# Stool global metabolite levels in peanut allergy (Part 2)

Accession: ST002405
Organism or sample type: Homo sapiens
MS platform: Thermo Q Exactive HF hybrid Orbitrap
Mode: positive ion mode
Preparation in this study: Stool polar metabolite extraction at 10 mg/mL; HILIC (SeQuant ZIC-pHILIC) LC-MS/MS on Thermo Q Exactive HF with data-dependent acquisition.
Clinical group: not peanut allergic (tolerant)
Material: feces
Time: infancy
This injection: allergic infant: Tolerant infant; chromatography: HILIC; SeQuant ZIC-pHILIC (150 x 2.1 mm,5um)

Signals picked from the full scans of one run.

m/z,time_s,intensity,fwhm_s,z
185.0925,395,1.8e5,25,-
349.1621,395,1.5e5,35,-
293.1508,395,1.5e5,17,-
214.0911,395,1.3e5,21,-
164.0922,395,1.0e5,18,-
421.2342,395,1.0e5,19,-
182.1024,395,1.0e5,11,-
381.1885,395,1.0e5,22,-
180.0447,395,9.7e4,37,-
228.0979,397,2.9e5,22,-
194.1395,397,2.1e5,18,-
126.0666,397,1.8e5,14,-
215.1029,397,1.6e5,51,-
240.1331,397,1.6e5,20,-
114.0443,398,6.1e5,18,-
167.0698,398,6.0e5,19,-
253.0939,398,5.3e5,10,-
154.0866,398,4.0e5,21,-
197.0925,398,3.2e5,21,-
173.0923,398,2.6e5,24,-
260.1843,398,1.9e5,11,-
110.0606,398,1.7e5,11,-
366.1540,398,1.6e5,9,-
254.1247,398,1.0e5,10,-
114.0888,399,6.1e5,11,-
442.1874,399,2.3e5,25,-
234.1346,399,2.2e5,10,-
161.0448,399,1.7e5,12,-
366.1508,399,1.6e5,12,-
291.1534,399,1.5e5,11,-
204.1234,399,1.5e5,18,-
180.1024,399,1.4e5,10,-
387.2694,399,1.3e5,50,-
293.1484,399,1.3e5,22,-
257.1870,399,1.3e5,18,-
180.1598,399,1.2e5,11,-
273.2181,399,1.2e5,22,-
436.2546,399,1.2e5,18,-
331.1387,399,1.2e5,11,-
432.1696,399,1.2e5,28,-
256.1642,399,1.2e5,17,-
280.1335,399,1.1e5,9,-
144.0852,399,1.1e5,8,-
228.0986,401,2.6e5,15,-
112.0511,401,1.8e5,18,-
270.1322,401,1.7e5,15,-
375.2633,401,1.4e5,14,-
260.1869,401,1.4e5,18,-
226.0817,401,1.3e5,31,-
141.1025,401,1.2e5,15,-
257.1846,401,1.2e5,24,-
344.2080,401,1.0e5,28,-
231.1343,402,5.6e5,32,-
166.0336,402,2.6e5,19,-
258.1071,402,1.9e5,22,-
284.1352,402,1.7e5,23,-
253.1395,402,1.6e5,12,-
349.1586,402,1.6e5,33,-
166.1124,402,1.5e5,17,-
188.0547,402,1.5e5,18,-
351.1780,402,1.4e5,32,-
289.2078,402,1.3e5,29,-
331.1355,402,1.2e5,12,-
344.2050,402,1.2e5,28,-
201.0872,402,1.1e5,25,-
130.0868,402,1.1e5,12,-
218.1384,402,1.1e5,16,-
187.1076,402,1.0e5,15,-
503.2767,404,5.0e5,28,1
194.0851,404,3.8e5,13,-
174.0223,404,2.6e5,18,-
185.1111,404,2.4e5,17,-
270.1346,404,2.0e5,14,-
240.0989,404,2.0e5,28,-
166.1439,404,1.7e5,19,-
240.1353,404,1.3e5,28,-
387.2732,404,1.3e5,33,-
241.1542,404,1.2e5,25,-
141.0908,404,1.1e5,6,-
133.0692,404,1.1e5,22,-
114.0882,405,5.9e5,13,-
258.1095,405,1.7e5,21,-
247.1278,405,1.2e5,30,-
188.0549,405,9.7e4,11,-
161.0924,406,3.2e5,11,-
117.0663,406,2.6e5,15,-
617.1884,406,2.2e5,44,-
351.1745,406,1.6e5,26,-
138.0553,406,1.2e5,8,-
458.1801,406,1.2e5,15,-
114.1106,406,1.2e5,17,-
189.0871,406,1.1e5,23,-
247.1298,406,1.1e5,32,-
258.0964,408,2.5e5,22,-
136.0486,408,1.8e5,15,-
118.0867,409,6.3e5,10,-
114.0888,409,4.5e5,7,-
161.0926,409,2.8e5,11,-
149.1175,409,2.1e5,25,-
125.0716,409,1.6e5,23,-
192.1056,409,1.5e5,18,-
183.0767,409,1.4e5,14,-
95.0610,409,9.7e4,12,-
503.2808,411,4.1e5,17,1
146.1180,411,3.6e5,18,-
160.0972,411,1.9e5,8,-
284.1325,411,1.8e5,25,-
216.1351,411,1.4e5,18,-
437.1245,411,1.0e5,18,-
244.1303,411,1.0e5,37,-
215.1397,412,4.5e5,25,-
186.0765,412,4.3e5,19,-
258.0936,412,1.9e5,15,-
216.1341,412,1.5e5,23,-
237.0883,412,1.3e5,14,-
240.1221,412,1.1e5,26,-
287.1321,413,3.5e5,45,1
250.1294,413,3.3e5,27,-
220.1181,413,3.3e5,14,-
166.0502,413,3.3e5,12,-
113.0351,413,2.9e5,11,-
194.1397,413,2.5e5,22,-
166.1071,413,2.2e5,19,-
237.0858,413,1.5e5,20,-
253.1412,413,1.2e5,10,2
241.1191,413,1.2e5,17,-
245.0757,413,1.2e5,23,-
213.1237,413,1.1e5,13,-
177.1124,415,5.1e5,17,-
326.0359,415,1.8e5,24,-
159.1019,415,1.7e5,15,-
245.0780,415,1.4e5,17,-
182.6283,415,1.2e5,32,-
409.2147,415,1.2e5,19,-
208.0642,416,3.9e5,14,-
166.1244,416,2.2e5,8,-
138.0552,416,1.3e5,14,-
328.1618,416,9.7e4,14,-
166.0508,417,3.7e5,11,-
113.0353,417,1.7e5,5,-
441.1889,417,1.4e5,10,-
149.0813,417,1.0e5,10,-
158.1179,419,5.2e5,20,-
616.1905,419,5.0e5,17,1
150.0764,419,1.9e5,16,-
259.2027,419,1.5e5,18,-
202.1078,419,1.5e5,39,-
241.1171,419,1.2e5,25,-
88.0763,419,1.1e5,32,-
220.0640,419,1.0e5,17,-
209.1170,419,9.7e4,25,-
171.1131,420,6.3e5,79,-
158.0928,420,3.6e5,23,-
287.1295,420,3.4e5,44,-
208.0644,420,2.9e5,6,-
103.0548,420,2.8e5,14,-
159.1131,420,2.2e5,18,-
200.1031,420,2.1e5,15,-
352.1220,420,1.8e5,19,-
326.0391,420,1.7e5,22,-
354.2003,420,1.6e5,30,-
229.1537,420,1.2e5,10,-
204.1235,420,1.2e5,18,-
126.0666,420,1.2e5,11,-
154.0503,420,9.7e4,6,-
178.0718,421,1.8e5,10,-
360.2108,421,1.3e5,51,-
544.1725,421,1.1e5,23,-
398.1410,421,1.1e5,22,-
162.1128,421,1.0e5,30,-
224.0909,421,9.7e4,21,-
137.0741,423,5.6e5,7,-
217.1184,423,4.7e5,41,1
174.1128,423,4.5e5,18,1
166.1248,423,3.3e5,9,-
166.0471,423,2.5e5,15,-
178.0536,423,2.1e5,17,-
229.1555,423,1.8e5,23,-
224.1143,423,1.7e5,19,-
352.1256,423,1.5e5,29,-
259.2001,423,1.3e5,19,-
105.0665,423,1.3e5,14,-
251.1244,423,1.2e5,12,-
289.1264,423,1.1e5,35,-
107.0496,423,9.9e4,15,-
408.2222,424,5.3e5,21,1
200.0919,424,4.8e5,15,-
250.1275,424,4.1e5,26,-
205.1186,424,4.0e5,19,-
312.1531,424,3.5e5,15,-
359.2670,424,2.1e5,37,-
294.1530,424,2.0e5,63,-
359.2632,424,2.0e5,33,-
303.1264,424,1.9e5,12,-
180.1364,424,1.8e5,20,-
852.5103,424,1.7e5,35,1
354.2039,424,1.7e5,19,-
180.1597,424,1.5e5,15,-
175.0018,424,1.4e5,6,-
224.1125,424,1.3e5,14,-
